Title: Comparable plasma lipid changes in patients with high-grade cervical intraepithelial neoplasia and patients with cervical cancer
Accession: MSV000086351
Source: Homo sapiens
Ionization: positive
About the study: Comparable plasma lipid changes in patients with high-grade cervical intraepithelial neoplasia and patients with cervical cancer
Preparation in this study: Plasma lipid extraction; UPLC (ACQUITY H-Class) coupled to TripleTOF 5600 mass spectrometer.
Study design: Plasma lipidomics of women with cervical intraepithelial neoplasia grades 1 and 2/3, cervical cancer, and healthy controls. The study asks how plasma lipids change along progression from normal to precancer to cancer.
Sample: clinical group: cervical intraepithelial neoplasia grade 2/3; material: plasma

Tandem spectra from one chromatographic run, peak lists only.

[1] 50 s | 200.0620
98.9727:37 98.9755:100 98.9797:79 139.9968:37 140.0001:53 140.0068:37 140.0101:16 140.9647:10 155.0171:16 158.9951:42 159.0343:42 200.0609:37

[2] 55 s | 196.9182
58.0643:5 80.9446:10 113.0361:10 152.9272:10 155.0786:37 155.0856:16 196.9176:100

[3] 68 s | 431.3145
81.0742:5 83.0813:5 305.1671:5 316.9961:5 325.0587:5 395.2955:22 413.3145:22 422.7636:5 431.3153:100

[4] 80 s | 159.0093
54.9903:7 97.1037:7 98.9741:100 98.9783:66 99.0922:4 99.9760:7 99.9830:7 159.0057:17

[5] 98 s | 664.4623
132.0760:5 646.7212:5 647.4221:5 647.6378:5 662.4019:5 664.4544:100 664.4617:74 664.4689:42

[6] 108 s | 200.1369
98.9768:100 98.9811:28 139.9984:55 140.0017:55 140.0051:45 158.9896:22 158.9950:33 158.9985:50 159.0270:33 159.0324:33

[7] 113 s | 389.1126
149.0433:32 167.0561:23 207.0327:18 223.0583:59 223.0625:72 223.0709:50 281.0428:23 297.0805:77 297.0878:55 371.1022:27 389.1078:68 389.1134:100

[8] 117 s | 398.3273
59.0688:11 85.0335:5 153.1265:5 254.0789:5 312.1916:5 338.0237:5 338.1613:5 338.9048:5 338.9698:11 340.1831:5 340.2248:5 340.2587:5 398.3288:100

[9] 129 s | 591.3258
173.0797:4 547.0864:4 568.3299:17 591.3207:74 591.3344:100

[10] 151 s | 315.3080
248.2418:10 266.2501:5 266.2570:15 298.2757:33 298.2855:51 315.3052:100 315.3102:79

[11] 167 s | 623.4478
614.9218:9 614.9358:18 615.4124:9 623.4404:100 623.4509:91

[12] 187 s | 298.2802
150.1379:10 248.2446:21 256.9616:16 266.2277:5 266.2484:16 266.2577:16 266.2623:16 269.8640:5 280.2370:5 280.9234:5 281.1436:5 281.1863:5 281.2361:5 282.0541:5 298.2764:84 298.2813:100

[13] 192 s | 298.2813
57.0427:5 248.2372:11 248.2461:17 256.9563:17 266.2454:11 266.2523:28 266.2569:22 266.2638:11 268.7063:5 281.1665:5 281.1855:5 298.2780:100 298.2854:61

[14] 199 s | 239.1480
89.0603:11 133.0831:11 163.0757:7 177.1103:7 195.1216:7 197.0903:11 197.1399:7 221.1888:7 239.1482:100

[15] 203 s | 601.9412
105.1150:5 593.4216:11 601.9326:67 601.9431:100

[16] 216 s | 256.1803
84.0798:11 127.0855:11 133.0879:11 196.9176:17 239.1393:45 239.1436:33 239.1480:100 239.1830:11 239.2289:5

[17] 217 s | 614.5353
281.2538:44 317.2570:44 317.2646:82 317.2722:100 317.2772:63 597.5034:37 597.5103:44 614.5321:70

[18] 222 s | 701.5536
98.9222:5 614.0117:5 639.8387:5 640.1747:5 657.2787:11 660.2742:5 701.5435:45 701.5547:72 701.5621:100

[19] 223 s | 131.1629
57.0756:5 59.0522:5 60.0509:5 72.0830:5 73.0725:5 75.1058:5 88.1159:5 89.0347:5 89.1227:5 112.9232:5 131.1631:100 131.1664:39

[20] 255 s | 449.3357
58.9116:5 59.0624:35 59.0668:32 59.0765:5 389.2597:5 449.3347:94 449.3407:100

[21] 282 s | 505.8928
59.0632:4 497.3732:31 497.3826:23 497.3889:15 505.8855:61 505.8918:100

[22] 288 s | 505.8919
89.0616:3 497.3673:14 497.3736:25 497.3862:18 497.3956:11 497.8810:7 505.8859:100 505.8954:64

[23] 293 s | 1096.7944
861.6326:10 1004.1039:10 1085.8711:5 1087.1843:5 1087.8553:5 1093.3378:5 1096.7837:100 1096.7930:100

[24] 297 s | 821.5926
593.9003:5 627.1320:5 717.8931:5 728.8409:5 750.0135:5 759.7104:5 759.8661:5 760.0570:5 773.6178:10 821.5872:100 821.5994:53

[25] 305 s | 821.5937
632.2794:6 655.8399:6 676.8102:6 691.2214:6 699.8139:6 711.8029:6 715.7966:6 717.2640:6 733.8226:6 761.1200:6 768.9868:6 775.8350:6 777.7370:6 821.5824:100 821.5905:82 821.6027:87

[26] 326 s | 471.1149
128.9577:100 132.1428:100 366.8554:100 373.2289:100 383.0536:100

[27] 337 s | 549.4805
540.8911:33 540.9042:58 549.4749:100

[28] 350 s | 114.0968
57.0716:100 69.0886:100 77.0433:100 79.0516:100 96.0817:100 97.0703:100

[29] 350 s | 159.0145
54.9861:6 59.0525:6 98.9727:31 98.9769:100 159.0164:9

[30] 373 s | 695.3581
178.1196:5 651.9417:11 695.3583:100

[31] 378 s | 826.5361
184.0667:6 826.5346:100 826.5468:94

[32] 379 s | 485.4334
59.0655:29 485.4346:100

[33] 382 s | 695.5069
59.0611:4 673.5328:12 695.4971:100 695.5083:76 695.5157:69

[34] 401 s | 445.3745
59.0644:84 59.0699:67 341.0180:51 428.3683:67 428.3800:84 428.3859:100 428.3917:100 445.3717:100

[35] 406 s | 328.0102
133.0862:50 174.9955:50 250.9984:50 252.0022:70 279.2318:70 311.2513:70 328.0098:100

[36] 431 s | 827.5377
528.9253:5 723.8228:10 827.5317:100 827.5439:80

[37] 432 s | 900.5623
623.4829:33 623.5041:66 623.5146:49 883.5127:41 883.5295:49 883.5463:49 883.5631:25 900.5651:100 900.5735:90

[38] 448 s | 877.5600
600.4949:49 600.5156:32 860.4941:22 860.5148:27 860.5438:44 877.5582:100 877.5708:100

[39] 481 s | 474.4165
59.0665:9 416.3442:9 416.3586:41 416.3644:23 416.3701:36 474.4129:100 474.4221:59

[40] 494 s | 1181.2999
780.5644:17 802.5261:44 802.5381:33 803.5311:11 1181.2853:72 1181.3047:100 1181.3143:55

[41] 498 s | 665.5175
665.4027:11 665.4210:55 665.4282:55 665.4355:78 665.4465:100 665.4610:45 665.4829:28 665.5048:45 665.5120:90 665.5230:97 665.5376:72 665.5485:55 665.6141:11

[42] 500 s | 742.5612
283.0442:11 569.5240:11 570.5191:38 570.5292:100 570.5359:72 570.5495:94 570.5562:77 570.5798:16 742.5618:71 742.5695:49

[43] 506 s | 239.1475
89.0618:19 125.0979:5 133.0816:14 133.0865:11 133.0898:8 177.1105:5 195.1179:5 197.0945:8 221.1555:5 239.1463:100 239.1507:69

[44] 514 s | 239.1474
89.0657:8 133.0815:8 133.0864:10 133.0913:13 155.0470:5 197.0923:5 211.1478:3 211.2073:3 221.0502:3 239.1461:100

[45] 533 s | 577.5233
135.1318:4 265.2576:4 400.2295:4 417.0859:4 473.2263:4 568.8359:4 575.6971:4 577.5190:100

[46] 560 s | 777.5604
775.0907:11 775.1458:11 777.5511:100 777.5669:61

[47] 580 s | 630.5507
74.0960:4 227.1759:4 285.2375:4 285.2613:4 289.2195:4 301.9744:4 311.2492:4 345.2869:4 378.9806:4 385.2722:4 402.3719:4 480.9070:4 558.2634:4 568.8488:4 630.5511:100 630.5582:50

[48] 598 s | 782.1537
184.0669:49 767.5528:100 767.6076:76 775.6061:49

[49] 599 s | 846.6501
786.4737:49 788.5712:49 788.5950:85 846.6572:100

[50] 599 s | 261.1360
59.0593:5 59.0723:5 70.0800:5 88.1138:5 99.0404:5 105.0268:5 113.0574:5 119.0848:5 127.0620:5 127.0747:5 137.0966:5 143.1000:5 147.1217:5 200.9712:9 244.2154:19 261.1336:100 261.1358:81 261.1381:71

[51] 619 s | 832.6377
170.1278:28 774.5728:12 774.5925:16 774.6121:16 832.6271:100 832.6475:46

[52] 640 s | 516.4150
143.0158:17 329.1985:8 329.2113:13 329.2216:13 330.2016:8 330.2196:33 516.4114:100 516.4211:87

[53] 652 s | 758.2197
734.5812:100 756.5474:76

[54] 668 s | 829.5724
771.5899:78 771.5978:58 771.6135:100 771.6331:62 812.5956:36 829.5628:58 829.5750:73

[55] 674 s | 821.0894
788.5886:22 788.6204:28 808.5717:22 809.5723:17 810.5938:11 821.0822:100 821.0903:83

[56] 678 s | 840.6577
782.5829:82 782.5948:73 782.6027:54 782.6106:82 782.6225:63 840.6486:100 840.6691:91

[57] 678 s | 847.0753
788.5785:43 788.5864:41 788.6023:100 788.6142:69 788.6261:37 788.6380:29 789.5786:26 789.5985:48 789.6144:54 789.6302:34 847.0801:36

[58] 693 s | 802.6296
177.1087:3 740.8830:3 743.0536:3 744.5410:3 744.5911:6 749.7276:3 772.0902:3 773.3116:3 773.6810:3 802.6198:51 802.6317:59 802.6398:100

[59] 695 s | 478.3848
59.0635:5 88.1084:50 88.1111:72 88.1137:100 478.3790:95 478.3852:83

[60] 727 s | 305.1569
59.0581:3 111.1173:3 288.2257:6 305.1549:100

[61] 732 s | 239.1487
80.9499:6 89.0578:9 89.0605:12 89.0645:12 133.0817:6 133.0898:9 155.0929:6 177.1124:6 180.9728:6 197.0885:9 239.1485:100

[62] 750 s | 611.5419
313.2688:9 314.2749:9 569.7218:9 576.4899:100 576.4968:59 576.5103:50 576.5205:41 594.5201:14 611.5345:72 611.5415:95

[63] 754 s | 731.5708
184.0724:4 590.5571:21 590.5708:8 590.5777:8 625.8259:4 645.9698:4 731.5655:69 731.5769:100

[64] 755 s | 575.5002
59.0590:4 59.0721:7 531.9053:4 575.5030:100

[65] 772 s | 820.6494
762.5589:9 762.5862:41 762.6057:47 762.6252:15 820.6389:100 820.6510:70

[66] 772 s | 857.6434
857.4786:10 857.5366:16 857.5862:16 857.5986:31 857.6110:100 857.6234:84 857.6317:85 857.6400:94 857.6524:90 857.7103:16 857.8882:5 857.9462:5 858.0083:5 858.0786:5

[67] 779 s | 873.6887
814.6199:19 815.6082:19 815.6162:50 815.6243:31 815.6404:31 815.6525:19 873.6782:75 873.6907:100 873.6991:76

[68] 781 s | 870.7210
812.6415:48 812.6616:82 812.6697:72 812.6777:69 812.6938:51 812.7059:26 870.7119:69 870.7202:74 870.7327:100

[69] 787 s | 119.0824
58.0785:4 59.0516:4 60.0481:13 62.9329:4 62.9386:4 67.9054:4 79.0606:4 87.1007:9 87.1099:4 90.9357:4 91.0516:22 91.0556:35 91.0597:22 101.0599:4 101.1281:4 102.1280:4 119.0817:26 119.0848:100

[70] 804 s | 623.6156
59.0590:14 623.6162:100 623.6232:85

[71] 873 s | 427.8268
88.1094:5 88.1160:16 427.8211:100 427.8299:100

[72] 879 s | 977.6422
837.7142:22 917.6545:22 977.6340:82 977.6517:100

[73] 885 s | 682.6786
59.0621:14 367.3315:14 647.5693:14 665.4526:14 682.6709:100 682.6857:92

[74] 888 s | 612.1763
611.8637:7 612.0909:7 612.1643:62 612.1783:100 612.1923:59 612.2028:24 612.2307:10 612.3391:3 612.4789:10 612.4894:20 612.5139:17 612.5279:10 612.5559:17 612.5664:10 612.6014:7
